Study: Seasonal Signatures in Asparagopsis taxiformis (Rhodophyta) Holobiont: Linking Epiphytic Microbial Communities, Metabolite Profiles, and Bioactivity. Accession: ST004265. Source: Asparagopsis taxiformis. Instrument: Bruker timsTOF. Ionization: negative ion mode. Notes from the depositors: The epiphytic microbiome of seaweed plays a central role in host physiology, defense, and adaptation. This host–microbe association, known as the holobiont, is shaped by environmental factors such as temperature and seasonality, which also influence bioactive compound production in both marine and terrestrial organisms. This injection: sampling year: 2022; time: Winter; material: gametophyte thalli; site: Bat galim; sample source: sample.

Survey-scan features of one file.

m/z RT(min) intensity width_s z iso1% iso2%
204.9708 0.23 1.2e3 10 - - -
260.8930 0.30 1.4e3 15 - - -
452.8121 0.32 1.3e3 5 - - -
264.9262 0.32 1.3e3 7 - - -
136.9244 0.42 3.9e3 12 - - -
138.9223 0.42 3.7e3 14 - - -
244.9096 0.46 5.1e3 12 - - -
246.9073 0.46 4.7e3 10 - - -
412.8341 0.49 8.3e3 7 - - -
272.8415 0.49 7.9e3 9 - - -
162.9210 0.49 7.8e3 9 - - -
162.9619 0.49 7.1e3 12 - - -
160.9231 0.49 7.0e3 9 - - -
130.9989 0.49 6.5e3 9 - - -
290.7667 0.49 6.3e3 7 - - -
262.7394 0.49 5.2e3 9 - - -
373.6071 0.49 5.2e3 15 - - -
240.9006 0.49 4.0e3 17 - - -
216.9146 0.49 3.1e3 23 - - -
182.9301 0.51 8.7e3 7 - - -
394.7248 0.51 8.6e3 7 - - -
376.7491 0.51 8.6e3 5 - - -
326.8333 0.51 8.2e3 7 - - -
344.8270 0.51 8.1e3 7 - - -
338.8550 0.51 8.0e3 5 - - -
221.9232 0.51 7.8e3 7 - - -
410.6875 0.51 7.8e3 9 - - -
404.7656 0.51 7.7e3 7 - - -
224.9054 0.51 7.7e3 7 - - -
192.8965 0.51 7.6e3 5 - - -
326.8520 0.51 7.5e3 7 - - -
324.8371 0.51 7.5e3 5 - - -
190.8985 0.51 7.2e3 5 - - -
375.6053 0.51 6.9e3 13 - - -
410.7547 0.51 6.8e3 5 - - -
354.8290 0.51 6.8e3 7 - - -
296.8230 0.51 6.7e3 7 - - -
398.7725 0.51 6.5e3 5 - - -
356.8259 0.51 6.5e3 8 - - -
176.9195 0.51 6.5e3 9 - - -
404.7452 0.51 5.6e3 5 - - -
358.8425 0.51 5.3e3 18 - - -
340.8523 0.51 5.3e3 5 - - -
436.7386 0.51 5.2e3 9 - - -
298.8378 0.51 5.1e3 9 - - -
410.8363 0.51 4.8e3 7 - - -
377.6034 0.51 4.8e3 13 - - -
124.9882 0.51 4.6e3 11 - - -
298.8207 0.51 4.6e3 13 - - -
234.9074 0.51 4.3e3 5 - - -
352.8320 0.51 4.2e3 7 - - -
140.9831 0.51 3.8e3 11 - - -
294.8252 0.51 3.5e3 11 - - -
490.6130 0.54 8.0e3 7 - - -
492.6114 0.54 7.9e3 7 - - -
403.7821 0.54 7.7e3 7 - - -
397.7885 0.54 7.6e3 9 - - -
352.7505 0.54 7.5e3 7 - - -
326.7026 0.54 7.3e3 7 - - -
348.7761 0.54 6.8e3 7 - - -
396.7235 0.54 6.4e3 7 - - -
447.7727 0.54 6.4e3 12 - - -
518.5913 0.54 6.0e3 7 - - -
404.7834 0.54 5.6e3 7 - - -
284.7418 0.54 5.6e3 16 - - -
374.7742 0.54 5.6e3 7 - - -
288.7379 0.54 5.2e3 15 - - -
304.8015 0.54 4.9e3 11 - - -
354.8465 0.54 4.5e3 21 - - -
294.7783 0.54 4.0e3 9 - - -
156.8882 0.57 7.8e3 9 - - -
300.7729 0.57 7.3e3 9 - - -
196.8957 0.57 7.2e3 7 - - -
298.7752 0.57 7.2e3 9 - - -
194.8977 0.57 6.7e3 7 - - -
300.7914 0.57 6.2e3 9 - - -
154.8900 0.57 6.1e3 10 - - -
312.8237 0.57 5.7e3 17 - - -
188.9052 0.57 5.3e3 51 - - -
186.9562 0.57 4.8e3 7 - - -
189.0080 0.57 4.7e3 7 - - -
359.0151 0.57 4.5e3 9 - - -
222.8928 0.57 4.4e3 7 - - -
224.8906 0.57 3.6e3 9 - - -
296.6875 0.60 6.6e3 16 - - -
294.6894 0.60 6.3e3 16 - - -
160.9768 0.60 5.8e3 13 - - -
360.9771 0.60 5.3e3 12 - - -
265.8225 0.60 4.6e3 10 - - -
269.8182 0.60 4.0e3 10 - - -
290.9716 0.60 3.7e3 9 - - -
298.6859 0.60 3.4e3 9 - - -
532.9822 0.60 2.6e3 7 - - -
178.9351 0.60 2.6e3 25 - - -
186.9012 0.60 2.5e3 19 - - -
292.6914 0.60 2.0e3 11 - - -
356.8446 0.64 8.6e3 19 - - -
220.9967 0.64 8.1e3 16 - - -
318.9671 0.64 3.8e3 9 - - -
188.9722 0.64 2.4e3 7 - - -
